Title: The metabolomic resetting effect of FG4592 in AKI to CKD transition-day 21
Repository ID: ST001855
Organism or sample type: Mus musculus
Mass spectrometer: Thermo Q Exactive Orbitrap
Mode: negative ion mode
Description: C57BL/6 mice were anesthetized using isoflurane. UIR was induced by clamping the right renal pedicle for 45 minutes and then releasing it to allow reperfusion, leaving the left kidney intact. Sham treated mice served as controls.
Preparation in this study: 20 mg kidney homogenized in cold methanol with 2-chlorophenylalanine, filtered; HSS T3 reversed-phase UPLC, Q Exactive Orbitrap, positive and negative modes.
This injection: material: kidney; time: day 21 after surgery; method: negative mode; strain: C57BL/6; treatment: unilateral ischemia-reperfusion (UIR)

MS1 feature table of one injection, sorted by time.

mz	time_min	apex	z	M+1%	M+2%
216.013	1.74	3.2e4	-	-	-
162.022	1.77	6.7e5	-	-	-
139.050	1.77	5.1e5	-	-	-
187.072	1.77	2.2e5	-	-	-
199.108	1.77	1.9e5	-	-	-
287.089	1.77	1.8e5	-	-	-
98.023	1.77	1.7e5	-	-	-
305.136	1.77	1.7e5	-	-	-
193.071	1.77	1.6e5	-	-	-
115.039	1.77	1.6e5	-	-	-
217.119	1.77	1.1e5	-	-	-
191.055	1.77	9.1e4	-	-	-
231.098	1.77	6.8e4	-	-	-
221.030	1.77	6.5e4	-	-	-
223.046	1.77	4.8e4	-	-	-
205.035	1.77	4.5e4	-	-	-
153.066	1.77	4.3e4	-	-	-
138.029	1.77	3.2e4	-	-	-
208.028	1.77	3.1e4	-	-	-
227.128	1.77	2.7e4	-	-	-
188.092	1.80	6.0e5	-	-	-
261.008	1.80	5.5e5	-	-	-
143.081	1.80	4.3e5	-	-	-
142.997	1.80	3.5e5	-	-	-
324.076	1.80	3.0e5	-	-	-
245.114	1.80	2.7e5	-	-	-
159.065	1.80	2.6e5	-	-	-
173.008	1.80	2.5e5	-	-	-
144.011	1.80	2.5e5	-	-	-
183.006	1.80	2.2e5	-	-	-
172.006	1.80	2.1e5	-	-	-
202.071	1.80	1.6e5	-	-	-
200.092	1.80	1.5e5	-	-	-
166.050	1.80	1.5e5	-	-	-
186.076	1.80	1.2e5	-	-	-
219.014	1.80	9.0e4	-	-	-
315.118	1.80	7.2e4	-	-	-
198.076	1.80	6.2e4	-	-	-
185.092	1.80	5.5e4	-	-	-
111.007	1.80	4.8e4	-	-	-
109.039	1.80	3.1e4	-	-	-
168.029	1.80	2.8e4	-	-	-
201.087	1.82	3.9e5	-	-	-
190.017	1.82	3.0e5	-	-	-
226.083	1.82	2.1e5	-	-	-
356.099	1.82	1.9e5	-	-	-
226.996	1.82	1.2e5	-	-	-
353.012	1.82	7.9e4	-	-	-
215.067	1.82	6.6e4	-	-	-
146.027	1.82	5.8e4	-	-	-
365.157	1.82	5.3e4	-	-	-
172.072	1.82	4.8e4	-	-	-
143.053	1.82	4.8e4	-	-	-
198.088	1.82	3.0e4	-	-	-
122.031	1.82	2.9e4	-	-	-
116.927	1.85	4.8e5	-	-	-
144.065	1.85	2.7e5	-	-	-
215.019	1.85	9.9e4	-	-	-
406.184	1.85	7.9e4	-	-	-
127.002	1.85	5.4e4	-	-	-
146.081	1.88	5.0e5	-	-	-
157.049	1.88	6.2e4	-	-	-
123.019	1.88	4.4e4	-	-	-
132.866	1.88	3.5e4	-	-	-
178.071	1.88	3.2e4	-	-	-
160.006	1.90	2.3e5	-	-	-
227.114	1.90	1.3e5	-	-	-
187.060	1.90	6.8e4	-	-	-
210.088	1.90	6.4e4	-	-	-
96.008	1.90	4.3e4	-	-	-
130.050	1.91	3.1e5	-	-	-
116.016	1.91	6.4e4	-	-	-
217.029	1.91	6.1e4	-	-	-
178.053	1.91	3.1e4	-	-	-
195.032	1.92	2.8e5	-	-	-
159.076	1.92	2.7e5	-	-	-
325.017	1.92	2.0e5	-	-	-
274.178	1.92	1.9e5	1	15	-
305.018	1.92	4.9e4	-	-	-
96.968	1.94	3.0e5	-	-	-
218.066	1.94	1.2e5	-	-	-
237.055	1.94	8.1e4	-	-	-
139.002	1.94	4.9e4	-	-	-
130.050	1.95	3.0e5	-	-	-
174.076	1.95	2.9e5	1	10	-
99.044	1.95	1.1e5	-	-	-
254.044	1.95	1.1e5	-	-	-
281.063	1.95	5.6e4	-	-	-
219.044	1.95	5.1e4	-	-	-
256.041	1.95	4.6e4	-	-	-
216.051	1.95	2.8e4	-	-	-
103.002	1.95	2.8e4	-	-	-
184.993	1.95	2.6e4	-	-	-
292.997	1.95	3.6e4	-	-	-
239.077	1.96	2.2e5	1	9	-
237.040	1.96	6.4e4	-	-	-
267.110	1.96	5.8e4	-	-	-
229.048	1.96	4.4e4	-	-	-
202.132	1.96	3.3e4	-	-	-
306.120	1.97	5.3e5	1	12	-
115.002	1.97	6.8e4	-	-	-
156.077	1.97	6.7e4	-	-	-
128.070	1.97	5.6e4	-	-	-
321.050	1.97	4.7e4	-	-	-
218.963	1.97	2.9e4	-	-	-
248.023	1.97	2.7e4	-	-	-
269.213	1.97	2.7e4	-	-	-
186.040	1.98	9.4e4	-	-	-
230.103	1.98	7.6e4	-	-	-
327.218	1.98	3.3e4	-	-	-
205.071	1.98	2.9e4	-	-	-
171.029	1.98	6.0e4	-	-	-
83.049	1.98	4.7e4	-	-	-
350.110	1.98	4.4e4	-	-	-
238.986	1.98	3.1e4	-	-	-
270.956	1.98	2.7e4	-	-	-
127.039	1.99	6.1e5	1	7	-
215.114	1.99	3.6e4	-	-	-
210.931	1.99	2.7e4	-	-	-
168.040	1.99	2.6e4	-	-	-
96.968	2.00	2.9e5	-	-	-
173.103	2.00	2.0e5	-	-	-
217.119	2.00	1.9e5	-	-	-
261.146	2.00	1.3e5	-	-	-
306.113	2.00	1.1e5	1	14	-
163.024	2.00	7.7e4	-	-	-
312.109	2.00	4.9e4	-	-	-
409.183	2.00	3.0e4	-	-	-
154.946	2.00	2.8e4	-	-	-
260.024	2.01	2.3e5	1	11	-
258.992	2.01	2.2e5	1	12	-
223.021	2.01	5.2e4	-	-	-
434.120	2.01	5.0e4	-	-	-
173.013	2.01	4.6e4	-	-	-
286.026	2.01	3.9e4	-	-	-
161.035	2.01	3.2e4	-	-	-
183.077	2.01	2.6e4	-	-	-
273.110	2.02	2.1e5	1	13	-
397.183	2.02	1.1e5	-	-	-
295.151	2.02	8.6e4	-	-	-
208.934	2.02	6.1e4	-	-	-
197.056	2.02	3.9e4	-	-	-
221.023	2.02	2.8e4	-	-	-
96.968	2.03	3.0e5	-	-	-
235.082	2.03	6.8e4	-	-	-
84.950	2.03	2.7e4	-	-	-
181.994	2.03	2.1e5	-	-	-
236.971	2.03	1.4e5	-	-	-
197.092	2.03	4.6e4	-	-	-
206.049	2.04	3.9e5	-	-	-
112.050	2.04	3.5e5	-	-	-
210.007	2.04	2.0e5	-	-	-
442.053	2.04	9.7e4	-	-	-
190.017	2.06	6.1e5	-	-	-
122.023	2.06	5.9e5	-	-	-
248.114	2.06	4.7e5	-	-	-
174.076	2.06	4.0e5	-	-	-
277.087	2.06	3.5e5	-	-	-
194.012	2.06	3.4e5	-	-	-
220.028	2.06	2.8e5	-	-	-
245.078	2.06	2.5e5	-	-	-
117.074	2.06	2.1e5	-	-	-
125.023	2.06	1.9e5	-	-	-
224.067	2.06	1.7e5	-	-	-
189.076	2.06	1.6e5	-	-	-
200.092	2.06	1.2e5	-	-	-
230.103	2.06	1.2e5	-	-	-
201.087	2.06	4.8e4	-	-	-
238.021	2.08	6.8e5	-	-	-
395.096	2.08	6.1e5	-	-	-
153.029	2.08	5.7e5	-	-	-
274.094	2.08	5.3e5	-	-	-
146.081	2.08	4.5e5	-	-	-
217.108	2.08	4.4e5	-	-	-
189.033	2.08	4.1e5	-	-	-
129.054	2.08	4.1e5	-	-	-
303.060	2.08	3.9e5	-	-	-
191.019	2.08	3.9e5	-	-	-
245.114	2.08	3.4e5	-	-	-
269.126	2.08	3.1e5	-	-	-
163.039	2.08	2.7e5	-	-	-
112.015	2.08	2.6e5	-	-	-
186.076	2.08	2.6e5	-	-	-
280.086	2.08	2.5e5	-	-	-
181.050	2.08	2.5e5	-	-	-
174.022	2.08	2.4e5	-	-	-
340.104	2.08	2.1e5	-	-	-
200.056	2.08	2.1e5	-	-	-
127.075	2.08	2.1e5	-	-	-
261.008	2.08	2.1e5	-	-	-
165.055	2.08	2.0e5	-	-	-
186.022	2.08	1.9e5	-	-	-
151.015	2.08	1.9e5	-	-	-
184.061	2.08	1.9e5	-	-	-
418.184	2.08	1.9e5	-	-	-
346.056	2.08	1.9e5	-	-	-
162.022	2.08	1.8e5	-	-	-
158.045	2.08	1.8e5	-	-	-
292.086	2.08	1.6e5	-	-	-
161.081	2.08	1.5e5	-	-	-
112.039	2.08	1.5e5	-	-	-
376.067	2.08	1.5e5	-	-	-
119.049	2.08	1.4e5	-	-	-
248.054	2.08	1.4e5	-	-	-
159.029	2.08	1.3e5	-	-	-
193.050	2.08	1.3e5	-	-	-
276.055	2.08	1.3e5	-	-	-
100.039	2.08	1.3e5	-	-	-
204.033	2.08	1.3e5	-	-	-
181.991	2.08	1.3e5	-	-	-
216.031	2.08	1.2e5	-	-	-
155.045	2.08	1.2e5	-	-	-
214.072	2.08	8.2e4	-	-	-
165.018	2.08	8.0e4	-	-	-
192.033	2.08	7.7e4	-	-	-
168.066	2.08	7.7e4	-	-	-
219.013	2.08	6.7e4	-	-	-
126.055	2.08	6.5e4	-	-	-
181.062	2.08	6.4e4	-	-	-
195.076	2.08	6.3e4	-	-	-
227.103	2.08	6.1e4	-	-	-
196.061	2.08	5.9e4	-	-	-
202.017	2.08	5.7e4	-	-	-
237.061	2.08	5.5e4	-	-	-
242.067	2.08	4.8e4	-	-	-
201.076	2.08	4.4e4	-	-	-
203.018	2.08	4.1e4	-	-	-
139.039	2.08	4.1e4	-	-	-
199.097	2.08	4.0e4	-	-	-
154.013	2.08	3.9e4	-	-	-
115.039	2.11	3.4e5	-	-	-
234.956	2.11	3.0e5	-	-	-
194.045	2.11	2.9e5	-	-	-
327.024	2.11	2.8e5	-	-	-
175.024	2.11	1.5e5	-	-	-
152.034	2.11	1.0e5	-	-	-
211.108	2.11	8.6e4	-	-	-
168.029	2.11	8.4e4	-	-	-
164.037	2.11	6.3e4	-	-	-
115.919	2.14	5.2e5	-	-	-
136.890	2.14	4.9e5	-	-	-
293.066	2.14	3.0e5	-	-	-
116.034	2.14	2.5e5	-	-	-
214.021	2.14	1.7e5	-	-	-
230.012	2.14	1.5e5	-	-	-
182.045	2.14	1.4e5	-	-	-
198.075	2.14	1.2e5	-	-	-
146.027	2.14	1.1e5	-	-	-
260.045	2.14	9.2e4	-	-	-
132.899	2.14	7.5e4	-	-	-
100.932	2.14	5.5e4	-	-	-
165.066	2.14	4.6e4	-	-	-
246.098	2.14	4.6e4	-	-	-
95.024	2.14	4.6e4	-	-	-
148.006	2.14	4.2e4	-	-	-
269.014	2.14	3.4e4	-	-	-
208.934	2.16	4.4e5	-	-	-
172.957	2.16	3.8e5	-	-	-
135.893	2.16	1.6e5	-	-	-
206.012	2.16	1.4e5	-	-	-
140.034	2.16	8.1e4	-	-	-
232.924	2.16	6.1e4	-	-	-
192.980	2.16	6.0e4	-	-	-
218.963	2.16	5.8e4	-	-	-
187.002	2.16	4.9e4	-	-	-
132.922	2.16	4.4e4	-	-	-
173.956	2.16	2.8e4	-	-	-
243.135	2.16	2.7e4	-	-	-
117.018	2.19	2.4e5	-	-	-
210.931	2.19	1.7e5	-	-	-
209.934	2.19	4.4e4	-	-	-
94.979	2.19	3.5e4	-	-	-
178.034	2.19	3.4e4	-	-	-
96.959	2.19	2.7e4	-	-	-
112.984	2.20	4.8e5	-	-	-
203.997	2.20	2.6e5	1	10	-
143.070	2.20	5.1e4	-	-	-
196.984	2.20	3.1e4	-	-	-
89.020	2.20	3.0e4	-	-	-
109.003	2.20	2.7e4	-	-	-
134.046	2.21	3.6e5	-	-	-
167.045	2.21	6.4e4	-	-	-
109.028	2.21	3.5e4	-	-	-
275.964	2.21	3.3e4	-	-	-
278.982	2.21	3.0e4	-	-	-
152.034	2.22	6.0e4	-	-	-
188.034	2.23	4.2e4	-	-	-
158.977	2.24	4.6e5	-	-	-
100.002	2.24	2.6e4	-	-	-
274.881	2.26	5.8e4	-	-	-
130.050	2.28	2.6e5	-	-	-
117.927	2.28	1.6e5	-	-	-
196.903	2.28	1.6e5	-	-	-
273.884	2.28	1.3e5	-	-	-
145.049	2.29	5.0e5	-	-	-
134.046	2.29	3.6e5	-	-	-
90.026	2.31	1.9e5	-	-	-
134.046	2.33	3.1e5	-	-	-
112.984	2.34	4.6e5	-	-	-
192.911	2.34	2.0e5	-	-	-
350.861	2.34	7.8e4	-	-	-
137.023	2.34	2.6e5	-	-	-
130.050	2.34	2.4e5	-	-	-
292.141	2.34	2.3e5	1	14	-
96.968	2.34	2.1e5	-	-	-
147.029	2.34	2.0e5	-	-	-
138.055	2.34	1.5e5	-	-	-
256.919	2.35	6.5e4	-	-	-
84.950	2.35	5.8e4	-	-	-
334.897	2.35	3.8e4	-	-	-
158.977	2.36	5.6e5	-	-	-
145.049	2.36	4.2e5	-	-	-
82.953	2.36	1.1e5	-	-	-
114.933	2.36	7.1e4	-	-	-
152.034	2.36	6.2e4	-	-	-
139.002	2.37	3.7e4	-	-	-
202.108	2.37	6.8e4	-	-	-
158.977	2.38	5.9e5	-	-	-
104.034	2.39	2.7e5	-	-	-
144.065	2.39	2.1e5	-	-	-
145.049	2.40	4.6e5	-	-	-
158.081	2.40	3.4e5	-	-	-
272.884	2.41	6.0e5	-	-	-
158.977	2.41	6.0e5	-	-	-
117.018	2.41	2.5e5	-	-	-
130.050	2.41	2.4e5	1	8	-
119.034	2.41	9.8e4	-	-	-
235.953	2.41	8.7e4	-	-	-
270.889	2.41	3.7e4	-	-	-
112.984	2.43	4.1e5	-	-	-
151.025	2.45	6.7e5	-	-	-
144.065	2.45	1.8e5	-	-	-
163.014	2.45	2.9e4	-	-	-
194.914	2.46	2.8e4	-	-	-
116.070	2.47	6.6e5	-	-	-
156.029	2.47	2.7e4	-	-	-
117.927	2.48	1.4e5	1	11	-
194.914	2.49	2.8e4	-	-	-
137.023	2.50	2.5e5	-	-	-
130.050	2.50	2.3e5	-	-	-
112.984	2.50	4.2e5	-	-	-
144.065	2.50	1.9e5	-	-	-
313.931	2.50	5.2e4	-	-	-
127.014	2.51	1.5e5	-	-	-
202.138	2.51	2.6e4	-	-	-
195.905	2.51	5.9e5	-	-	-
112.984	2.52	4.3e5	-	-	-
130.050	2.52	2.4e5	-	-	-
129.018	2.52	1.8e5	-	-	-
126.030	2.52	1.2e5	-	-	-
118.925	2.52	5.1e4	-	-	-
145.097	2.53	1.6e5	-	-	-
242.997	2.53	7.4e4	-	-	-
145.049	2.54	3.5e5	-	-	-
104.034	2.54	2.5e5	-	-	-
112.984	2.57	4.3e5	-	-	-
88.039	2.59	9.8e4	-	-	-
145.049	2.59	3.5e5	-	-	-
104.034	2.59	2.5e5	-	-	-
117.018	2.59	2.4e5	-	-	-
129.018	2.59	1.7e5	-	-	-
144.065	2.61	1.8e5	-	-	-
174.076	2.61	2.9e4	-	-	-
88.986	2.62	8.5e4	-	-	-
116.070	2.63	6.1e5	-	-	-
188.092	2.63	4.7e4	-	-	-
104.034	2.64	2.4e5	-	-	-
278.125	2.64	1.1e5	-	-	-
226.966	2.65	3.6e4	-	-	-
130.050	2.66	2.2e5	-	-	-
244.066	2.66	3.0e4	-	-	-
245.078	2.66	2.8e4	-	-	-
130.982	2.67	1.7e5	-	-	-
129.037	2.67	1.3e5	-	-	-
116.070	2.68	5.9e5	-	-	-
112.016	2.68	2.9e4	-	-	-
210.945	2.68	2.6e4	-	-	-
117.927	2.69	1.4e5	-	-	-
272.959	2.69	2.6e4	-	-	-
112.984	2.70	4.4e5	-	-	-
145.049	2.70	3.6e5	-	-	-
137.023	2.70	2.5e5	-	-	-
104.034	2.70	2.5e5	-	-	-
116.034	2.70	2.4e5	-	-	-
114.055	2.70	9.2e4	-	-	-
117.054	2.70	8.6e4	-	-	-
104.034	2.71	2.5e5	-	-	-
116.070	2.72	5.9e5	-	-	-
283.069	2.72	4.4e4	-	-	-
249.007	2.73	5.0e4	-	-	-
137.023	2.74	2.4e5	-	-	-
144.065	2.74	1.9e5	-	-	-
113.023	2.74	1.2e5	-	-	-
181.036	2.74	7.7e4	-	-	-
306.120	2.74	5.1e4	-	-	-
126.030	2.78	1.0e5	-	-	-
117.018	2.78	2.3e5	-	-	-
117.054	2.78	8.8e4	-	-	-
166.017	2.78	2.7e4	-	-	-
125.023	2.78	5.8e4	-	-	-
